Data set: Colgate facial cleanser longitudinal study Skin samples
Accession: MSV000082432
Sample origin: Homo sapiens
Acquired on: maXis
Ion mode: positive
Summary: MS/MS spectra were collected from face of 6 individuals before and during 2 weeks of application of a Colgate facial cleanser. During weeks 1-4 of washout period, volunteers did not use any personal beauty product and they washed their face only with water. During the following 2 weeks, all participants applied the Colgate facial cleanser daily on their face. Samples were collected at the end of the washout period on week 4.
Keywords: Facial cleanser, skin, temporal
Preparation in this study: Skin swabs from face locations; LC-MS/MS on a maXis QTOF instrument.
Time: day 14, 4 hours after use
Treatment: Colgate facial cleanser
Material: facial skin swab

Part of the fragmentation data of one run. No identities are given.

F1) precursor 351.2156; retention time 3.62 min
mz = [110.068,132.100,183.098,220.093,221.102,221.159,232.998,245.078,246.116,252.163,284.199,290.247,291.195,293.139,303.186,309.153,313.139,327.993,334.212,349.183,349.201,351.210]
i = [6.5,11.6,8.5,7.6,7.8,20.4,8.8,7.8,8.5,4.9,9.1,7.5,7.2,7.8,6.5,6.9,4.2,5.4,6.6,6.4,10.9,100.0]

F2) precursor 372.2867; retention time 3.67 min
mz = [95.051,149.062,160.133,160.950,173.019,185.164,207.137,213.160,259.187,259.207,261.216,275.171,291.174,322.098,331.139,337.135,350.161,356.197,370.137,372.282]
i = [27.4,19.7,72.6,19.7,14.0,100.0,15.8,83.8,20.3,14.7,11.6,5.3,24.2,11.6,13.7,14.0,15.4,18.2,16.5,57.2]

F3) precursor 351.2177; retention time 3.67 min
mz = [135.115,156.078,181.090,199.169,211.131,214.166,222.131,229.110,235.164,243.156,249.121,261.104,289.269,301.089,301.117,315.270,333.068,334.159,334.186,344.112,349.197]
i = [36.5,26.9,49.7,34.5,82.8,35.9,20.0,22.8,20.7,26.2,31.0,33.8,46.2,25.5,32.4,30.4,50.4,33.8,41.4,26.9,100.0]

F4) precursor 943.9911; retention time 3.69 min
mz = [161.063,179.064,187.072,207.071,221.133,269.133,311.127,341.143,342.186,357.136,385.128,443.095,474.838,545.220,583.224,611.196,663.172,683.274,728.387,750.294,941.330,943.981]
i = [38.0,30.8,39.7,21.9,31.2,22.4,20.7,20.7,22.8,23.6,17.7,20.7,19.4,22.4,17.7,26.2,18.6,18.6,17.7,17.7,29.5,100.0]

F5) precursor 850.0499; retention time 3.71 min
mz = [216.955,226.922,227.924,293.114,340.940,359.960,405.024,427.171,429.180,431.948,457.118,463.969,523.955,543.978,665.253,669.393,675.985,698.216,807.998,809.021,850.051]
i = [4.4,4.4,4.2,5.9,5.3,4.5,4.7,4.1,4.6,4.2,4.2,5.1,5.6,4.7,4.0,4.0,6.2,4.1,100.0,11.7,27.8]

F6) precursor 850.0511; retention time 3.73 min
mz = [149.062,175.988,232.924,261.134,279.960,284.180,296.111,325.146,328.966,431.943,449.968,465.269,475.163,543.951,561.965,563.963,677.000,695.993,781.268,808.003,809.002,850.040]
i = [4.8,6.4,4.9,6.3,5.3,7.3,4.2,4.4,6.6,7.8,4.4,5.8,4.2,7.2,4.3,5.0,8.2,5.6,5.5,100.0,19.0,45.8]

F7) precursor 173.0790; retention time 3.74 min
mz = [88.018,95.087,113.057,131.931,149.941,155.107,156.101,173.082]
i = [2.6,11.8,9.4,11.6,9.0,16.1,11.1,100.0]

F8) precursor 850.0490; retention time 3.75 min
mz = [147.087,184.078,208.108,236.966,278.964,299.927,319.940,334.971,426.256,431.952,441.208,512.166,519.177,564.013,675.973,694.017,752.285,778.749,808.004,808.994,809.990,850.051]
i = [5.6,6.9,5.9,5.5,5.4,14.3,9.6,6.0,7.3,7.2,5.3,5.3,6.2,6.0,16.0,6.1,6.8,6.9,100.0,12.8,5.7,42.5]

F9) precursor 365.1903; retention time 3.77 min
mz = [85.029,126.093,167.071,174.138,182.053,192.073,265.153,267.156,305.187,306.217,307.203,327.242,346.145,347.194,348.208,349.099,349.217,350.808,362.115,363.180,365.190]
i = [14.0,11.9,9.9,16.2,15.8,16.4,4.3,22.5,13.7,4.5,11.7,15.5,16.7,10.1,11.9,3.6,8.3,2.5,4.5,24.5,100.0]

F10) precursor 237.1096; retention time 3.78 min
mz = [109.091,163.067,219.137,237.113]
i = [11.8,10.0,9.8,100.0]

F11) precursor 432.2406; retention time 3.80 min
mz = [91.054,118.051,174.120,181.105,202.144,209.105,221.098,240.105,258.117,275.207,286.105,293.217,294.105,304.124,311.227,337.219,368.245,395.251,396.214,415.236,416.235,432.241]
i = [4.5,5.4,4.0,5.0,4.3,3.9,3.8,6.1,7.0,5.5,6.5,8.2,4.6,24.6,9.9,4.4,5.3,6.6,5.7,4.4,4.7,100.0]

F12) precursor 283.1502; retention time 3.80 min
mz = [95.081,107.087,115.075,154.132,177.165,198.149,219.214,225.110,236.090,253.112,265.248,267.103,283.151]
i = [2.0,8.4,13.6,10.4,1.7,6.1,12.3,6.1,7.8,5.9,6.1,4.6,100.0]

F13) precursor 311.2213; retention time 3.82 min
mz = [99.080,137.098,173.084,189.126,194.167,195.136,201.121,203.140,211.165,219.047,221.194,225.071,255.139,257.188,271.258,275.161,275.195,277.176,282.139,289.271,294.206,311.218]
i = [30.6,20.1,26.0,20.1,14.9,15.3,29.5,25.0,47.9,25.0,22.2,22.2,17.4,23.3,34.4,16.7,19.8,21.2,20.1,15.3,20.1,100.0]

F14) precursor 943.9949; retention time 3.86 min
mz = [103.036,136.083,137.064,197.115,260.094,300.186,309.079,337.126,340.132,348.176,367.046,382.157,383.184,387.270,519.246,549.297,555.285,563.112,625.280,660.616,678.989,943.995]
i = [25.5,29.7,15.6,17.1,16.7,18.2,26.6,16.7,19.0,15.6,27.0,29.3,15.2,20.2,17.5,19.8,14.8,22.1,18.2,17.9,18.2,100.0]

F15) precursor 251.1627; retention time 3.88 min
mz = [111.080,115.955,185.096,191.105,216.171,223.209,232.030,233.077,251.161]
i = [10.0,8.5,9.6,5.3,10.0,8.5,5.5,7.3,100.0]

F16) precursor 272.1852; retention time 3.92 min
mz = [85.094,90.055,95.084,97.103,101.066,111.042,137.135,160.116,161.132,170.159,182.124,189.117,197.158,215.022,215.161,226.228,229.211,230.143,230.222,254.171,256.204,272.181]
i = [16.1,12.2,13.7,11.7,20.2,18.3,25.6,13.7,17.8,12.0,15.1,17.6,16.3,12.4,11.7,13.2,13.2,12.9,15.9,17.3,10.0,100.0]

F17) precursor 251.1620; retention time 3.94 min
mz = [97.096,113.101,173.081,173.116,175.134,189.115,209.149,211.127,233.147,234.154,235.138,251.160]
i = [11.5,9.8,3.3,2.6,6.7,9.5,9.3,9.1,8.0,3.3,9.6,100.0]

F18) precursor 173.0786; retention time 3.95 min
mz = [121.120,132.004,149.937,173.081]
i = [3.7,26.6,11.6,100.0]

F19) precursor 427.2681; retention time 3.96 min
mz = [95.054,115.092,127.038,129.072,140.113,172.146,194.094,214.142,224.170,226.131,242.185,266.154,367.195,385.191,389.258,403.329,407.279,408.240,410.267,425.161,425.294,427.270]
i = [10.5,9.5,9.5,10.5,13.5,7.1,7.1,9.3,7.8,5.5,10.2,10.2,5.5,5.0,9.2,6.1,11.7,5.2,9.6,6.2,5.2,100.0]

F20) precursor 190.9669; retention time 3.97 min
mz = [99.044,105.963,110.996,131.086,140.007,172.956,174.953,190.965]
i = [12.0,7.6,13.6,10.3,8.6,27.0,8.2,100.0]

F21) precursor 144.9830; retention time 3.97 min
mz = [121.967,122.017,133.066,144.982]
i = [83.0,18.1,5.2,100.0]

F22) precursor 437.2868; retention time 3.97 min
mz = [84.055,96.080,139.046,173.115,182.050,183.101,199.096,202.163,237.129,246.144,252.166,260.088,325.200,341.178,346.153,359.202,379.214,392.203,434.248,435.238,435.282,437.285]
i = [7.9,5.5,7.4,9.5,5.5,7.5,4.7,5.6,4.4,7.4,4.4,5.0,4.5,5.4,4.8,4.4,4.7,5.6,5.4,4.8,19.4,100.0]

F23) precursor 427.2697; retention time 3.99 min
mz = [98.982,135.115,190.156,219.135,233.126,250.021,253.081,258.132,259.170,267.141,269.187,307.206,308.175,331.199,346.155,367.247,377.223,386.279,425.223,425.258,425.284,427.266]
i = [14.4,22.2,14.8,15.5,28.5,15.1,16.9,29.2,14.8,26.8,28.9,23.6,19.7,31.7,17.2,18.7,15.1,22.5,18.3,30.3,24.3,100.0]

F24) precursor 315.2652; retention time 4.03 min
mz = [105.036,139.074,149.061,156.074,196.148,212.108,212.202,213.087,213.205,214.111,243.109,257.215,272.123,275.126,281.182,283.096,288.134,296.185,297.189,313.186,313.248,315.268]
i = [30.0,26.0,52.9,30.8,21.6,7.9,100.0,12.3,20.7,18.5,22.5,30.4,25.1,22.0,17.2,26.0,5.7,15.9,14.5,16.3,10.6,52.4]

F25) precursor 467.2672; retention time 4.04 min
mz = [121.104,123.112,154.055,207.173,215.032,225.116,233.106,247.089,251.120,266.169,267.046,309.172,325.202,329.698,331.215,351.253,376.202,409.257,449.263,464.202,465.258,467.261]
i = [12.5,12.0,15.9,13.9,12.9,11.6,11.4,10.8,30.3,23.9,10.6,12.9,10.6,16.7,11.4,12.5,11.4,17.3,12.6,13.0,21.3,100.0]

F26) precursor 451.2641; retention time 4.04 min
mz = [119.089,120.064,121.102,131.087,173.108,209.067,219.140,233.149,250.153,251.076,265.095,270.085,277.214,329.198,335.177,337.195,350.203,375.158,386.274,387.243,393.223,451.263]
i = [14.9,10.6,8.7,12.4,8.1,12.8,7.7,10.1,10.3,8.1,8.0,8.0,8.7,10.3,17.2,13.0,12.8,11.6,15.1,11.8,18.7,100.0]

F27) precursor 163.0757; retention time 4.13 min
mz = [105.036,163.076]
i = [35.8,100.0]

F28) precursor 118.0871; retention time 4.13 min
mz = [89.060,118.087]
i = [12.0,100.0]

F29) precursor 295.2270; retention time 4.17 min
mz = [85.063,102.086,111.119,113.095,175.098,175.140,189.068,190.130,191.089,193.117,203.077,217.092,225.124,230.112,233.128,236.101,242.194,277.213,278.217]
i = [19.9,18.8,19.9,17.6,18.0,21.9,23.0,18.8,25.4,21.9,27.3,18.8,26.6,9.0,30.9,21.9,30.1,100.0,16.0]

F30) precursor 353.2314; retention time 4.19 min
mz = [102.057,109.100,123.122,133.121,159.111,160.130,215.878,252.074,254.174,277.207,278.147,279.166,293.248,305.045,317.176,321.204,334.200,335.211,351.169,351.212,351.288,353.229]
i = [7.7,4.2,5.2,4.8,5.6,6.7,4.0,4.6,3.3,4.1,4.7,4.9,3.8,3.3,4.6,3.5,4.0,4.9,7.6,24.3,6.3,100.0]

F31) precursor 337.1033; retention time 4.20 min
mz = [123.075,181.043,212.092,222.180,271.997,275.241,277.220,291.233,303.102,303.200,313.157,320.277,321.192,333.990,334.161,335.181,335.211]
i = [31.9,42.5,29.8,19.1,39.4,37.2,67.0,38.3,67.0,42.5,41.5,28.7,46.8,25.5,46.8,97.9,100.0]

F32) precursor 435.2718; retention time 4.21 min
mz = [101.057,107.084,149.135,155.067,181.078,189.124,205.112,218.059,223.038,235.172,236.097,236.156,237.072,291.194,327.219,373.193,379.221,391.250,414.211,417.226,433.248,435.270]
i = [12.9,14.4,15.1,10.4,7.7,14.0,9.7,21.4,12.2,12.9,12.0,7.9,16.2,8.1,9.3,10.4,9.5,8.1,12.6,9.0,7.9,100.0]

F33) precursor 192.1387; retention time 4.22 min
mz = [119.051,120.055,133.060,149.956,192.136]
i = [9.1,2.2,10.8,9.3,100.0]

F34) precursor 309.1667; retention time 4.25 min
mz = [109.099,163.113,164.154,177.088,282.197,287.106,293.206,303.187,305.132,307.141,307.177,309.164]
i = [24.2,21.9,15.7,11.8,18.6,19.3,21.2,34.6,11.8,7.8,7.2,100.0]

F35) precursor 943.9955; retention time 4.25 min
mz = [133.065,180.096,191.071,273.138,275.095,297.122,313.101,324.100,365.075,399.151,417.204,419.196,439.067,458.155,459.694,481.230,536.233,542.687,597.229,641.237,803.528,943.993]
i = [10.4,14.1,11.3,14.1,15.7,13.0,9.3,12.1,10.2,10.2,11.5,10.6,11.7,13.7,10.4,11.0,9.7,11.9,11.9,11.0,11.0,100.0]

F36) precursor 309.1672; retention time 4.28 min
mz = [99.047,139.111,145.100,153.091,163.111,169.047,185.113,200.983,202.108,216.099,227.183,233.187,240.056,244.073,268.098,275.203,289.250,299.913,303.200,307.137,307.270,309.168]
i = [17.2,17.7,13.1,10.9,16.6,19.3,13.4,10.6,16.1,17.4,10.1,14.2,18.0,13.1,15.3,13.6,14.4,10.9,19.3,10.4,10.9,100.0]

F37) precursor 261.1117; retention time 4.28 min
mz = [209.120,261.112]
i = [16.3,100.0]

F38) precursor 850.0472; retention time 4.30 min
mz = [185.948,191.068,236.961,261.195,341.101,363.966,371.915,388.147,411.933,469.217,495.081,543.946,563.969,567.385,635.954,655.978,675.972,695.966,807.995,809.005,809.064,850.057]
i = [5.1,6.8,5.6,5.8,5.6,5.7,5.1,5.2,5.6,5.6,5.4,8.3,12.1,5.7,6.6,8.1,10.2,7.4,100.0,14.0,6.0,34.8]

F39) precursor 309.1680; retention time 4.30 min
mz = [146.125,187.109,194.129,231.173,264.178,265.191,291.146,307.150,307.183,307.263,309.166]
i = [15.1,11.5,4.2,25.7,15.9,8.7,11.7,14.5,32.7,13.1,100.0]

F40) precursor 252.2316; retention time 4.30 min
mz = [89.061,98.104,99.078,109.106,115.071,161.968,209.104,222.217,234.146,235.167,249.238,250.026,250.215]
i = [81.0,100.0,59.5,64.3,78.6,60.7,61.9,32.1,57.2,73.8,26.2,51.2,90.5]

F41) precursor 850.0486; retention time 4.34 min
mz = [123.080,212.034,238.086,240.104,245.938,285.978,299.929,321.090,431.939,432.948,452.962,481.258,523.967,540.320,543.951,552.241,563.950,675.972,676.014,700.274,807.998,809.005]
i = [5.3,4.7,5.5,4.2,4.1,5.0,7.2,4.9,4.5,4.6,4.6,5.6,5.4,4.5,8.7,4.5,7.6,8.6,5.6,4.8,100.0,17.4]

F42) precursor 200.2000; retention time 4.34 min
mz = [85.097,140.066,155.074,159.967,181.165]
i = [93.9,24.4,100.0,48.8,54.9]

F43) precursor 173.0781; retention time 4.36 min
mz = [97.062,150.007,173.079]
i = [15.1,12.5,100.0]

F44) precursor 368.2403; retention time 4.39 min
mz = [99.042,170.116,189.088,212.237,265.143,293.207,296.111,309.141,317.126,345.170,349.202,366.225,368.238]
i = [5.8,4.8,1.6,4.5,10.3,5.1,3.8,1.1,4.1,3.7,3.6,8.8,100.0]

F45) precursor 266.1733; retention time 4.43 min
mz = [139.111,154.970,165.095,175.145,177.121,221.103,245.029,250.150,264.055,266.170]
i = [13.4,9.3,18.1,10.9,13.0,16.9,11.6,10.4,9.0,100.0]

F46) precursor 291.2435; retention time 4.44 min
mz = [93.071,95.877,107.087,141.098,191.106,197.160,209.984,218.200,227.203,237.146,249.061,255.159,269.930,271.186,273.187,291.240]
i = [8.7,6.1,15.5,7.1,11.9,15.5,7.7,15.5,19.4,16.5,25.5,13.9,14.2,12.6,16.8,100.0]

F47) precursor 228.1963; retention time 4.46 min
mz = [95.083,102.087,115.087,169.094,175.157,183.172,193.121,193.161,209.148,209.188,210.161,228.193]
i = [10.8,11.2,8.7,8.1,16.3,13.0,12.6,19.9,15.9,13.6,15.4,100.0]

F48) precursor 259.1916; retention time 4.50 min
mz = [85.026,117.058,149.091,185.109,201.203,225.045,240.194,259.188]
i = [28.2,67.8,28.7,21.8,34.6,23.3,26.2,100.0]

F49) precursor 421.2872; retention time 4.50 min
mz = [111.071,145.103,161.099,181.120,209.077,222.000,234.122,249.150,266.205,269.102,302.259,347.256,358.203,369.169,379.167,383.276,385.176,403.280,405.180,405.240,419.244,419.330]
i = [49.4,75.3,63.6,61.0,61.0,83.1,49.4,46.7,46.7,72.7,49.4,63.6,46.7,61.0,48.1,46.7,63.6,63.6,54.6,64.9,46.7,100.0]

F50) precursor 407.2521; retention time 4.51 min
mz = [101.054,102.037,121.098,139.052,152.114,190.092,191.101,195.138,221.140,227.135,253.088,297.223,299.073,349.209,373.212,386.122,389.127,402.099,405.148,405.206,405.282,407.250]
i = [7.6,6.0,5.7,14.4,6.4,7.4,7.9,6.0,6.0,6.7,4.6,4.8,5.3,5.6,4.8,5.7,4.8,4.8,5.3,5.4,7.4,100.0]

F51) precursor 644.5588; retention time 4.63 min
mz = [180.098,181.049,190.069,197.135,207.152,221.144,240.234,241.237,243.052,243.192,247.158,316.103,343.292,345.302,353.177,365.277,367.268,406.283,413.257,505.281,545.132,626.360]
i = [12.2,15.6,10.4,13.5,13.8,10.7,100.0,18.7,12.7,11.7,17.4,10.1,69.9,19.2,19.0,43.4,13.0,17.9,13.0,12.2,13.8,10.1]

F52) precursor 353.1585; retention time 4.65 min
mz = [110.072,123.116,130.052,156.077,182.195,187.005,202.107,219.157,223.092,230.140,253.172,261.062,271.126,282.279,293.138,295.227,315.207,319.236,334.248,351.203,353.160]
i = [29.2,11.8,18.8,25.9,14.1,8.8,2.8,11.1,13.0,9.5,11.8,7.9,9.0,6.7,14.6,10.2,12.5,8.1,7.2,9.3,100.0]

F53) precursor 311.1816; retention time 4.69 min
mz = [97.099,162.997,163.079,167.144,188.999,191.141,202.982,213.109,215.177,254.145,275.153,284.226,287.134,291.189,293.218,293.250,295.191,309.113,309.178,309.207,311.182]
i = [7.4,6.5,6.2,7.9,4.4,4.7,2.3,6.0,5.4,10.7,7.0,3.1,4.7,6.0,5.1,1.4,6.7,2.7,4.4,5.6,100.0]

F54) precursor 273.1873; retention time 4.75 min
mz = [95.085,97.100,109.101,117.057,136.119,184.037,211.167,211.219,213.241,240.230,245.203,254.051,254.245,255.148,255.221,273.188]
i = [17.5,9.3,13.9,25.1,9.8,10.9,8.9,4.3,8.6,9.3,11.9,7.7,11.1,8.2,13.7,100.0]

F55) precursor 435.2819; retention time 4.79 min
mz = [100.040,131.084,139.053,166.073,175.111,193.046,197.129,207.063,236.237,245.008,255.989,286.144,317.195,320.257,331.247,351.243,364.253,400.243,416.311,417.265,433.262,435.280]
i = [10.8,13.0,35.3,11.8,9.7,7.7,9.6,11.6,7.7,7.9,8.3,12.3,7.9,7.5,12.9,12.0,7.4,9.2,9.0,8.6,24.1,100.0]

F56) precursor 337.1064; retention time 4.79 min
mz = [129.051,165.098,196.136,197.132,203.910,269.103,273.209,282.257,289.153,299.282,316.283,317.210,319.185,331.206,333.258,335.182,335.217,335.295]
i = [67.4,14.6,19.1,53.9,23.6,50.6,64.1,62.9,53.9,47.2,75.3,44.9,87.7,56.2,21.3,100.0,67.4,70.8]

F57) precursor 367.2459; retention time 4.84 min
mz = [119.086,133.100,176.787,191.066,195.059,208.172,221.082,262.211,319.214,329.249,336.301,349.248,351.244,358.872,365.229,365.315,367.243]
i = [19.0,4.4,5.9,11.3,9.5,9.5,16.9,11.3,6.7,11.3,12.0,10.5,7.4,4.6,20.0,19.0,100.0]

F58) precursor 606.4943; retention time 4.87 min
mz = [280.263,281.266,298.274,316.285,317.288]
i = [27.7,6.0,12.5,100.0,16.1]

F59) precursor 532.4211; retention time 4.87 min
mz = [155.003,177.160,193.188,197.193,198.190,222.972,240.120,250.248,262.251,278.241,280.265,281.265,290.123,294.237,298.275,299.278,313.253,316.281,317.288,318.285,337.073,515.318]
i = [5.0,10.3,5.6,9.6,6.0,5.8,5.3,11.7,6.8,7.5,31.3,14.9,5.3,6.9,20.9,6.0,5.3,100.0,28.1,5.6,6.3,5.4]

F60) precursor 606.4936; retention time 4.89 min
mz = [280.263,281.259,298.283,313.202,316.285,317.289,604.451]
i = [32.0,10.0,4.6,4.2,100.0,25.5,4.0]

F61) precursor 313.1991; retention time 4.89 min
mz = [105.031,109.099,111.118,123.078,135.076,149.060,167.106,193.127,213.157,254.207,256.140,260.240,263.165,275.205,280.265,293.215,294.221,297.186,298.269,311.196,311.222,313.197]
i = [20.9,23.0,29.0,15.9,15.0,29.9,17.8,18.4,20.6,13.1,19.6,22.1,16.8,23.0,93.8,25.9,38.9,23.0,20.3,15.3,15.3,100.0]

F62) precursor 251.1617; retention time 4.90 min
mz = [81.063,197.132,215.145,217.207,233.192,251.160]
i = [3.5,6.0,4.7,8.0,4.0,100.0]

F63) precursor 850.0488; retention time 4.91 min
mz = [227.077,245.939,246.922,250.258,251.182,278.257,282.078,316.288,339.946,359.952,381.954,436.272,451.976,543.965,561.962,563.967,655.967,675.989,678.974,808.002,808.998,850.055]
i = [8.7,13.5,7.2,7.6,5.7,6.3,5.3,5.4,5.3,6.9,5.6,6.5,6.9,9.3,7.1,11.4,9.5,11.2,5.3,100.0,21.4,44.6]
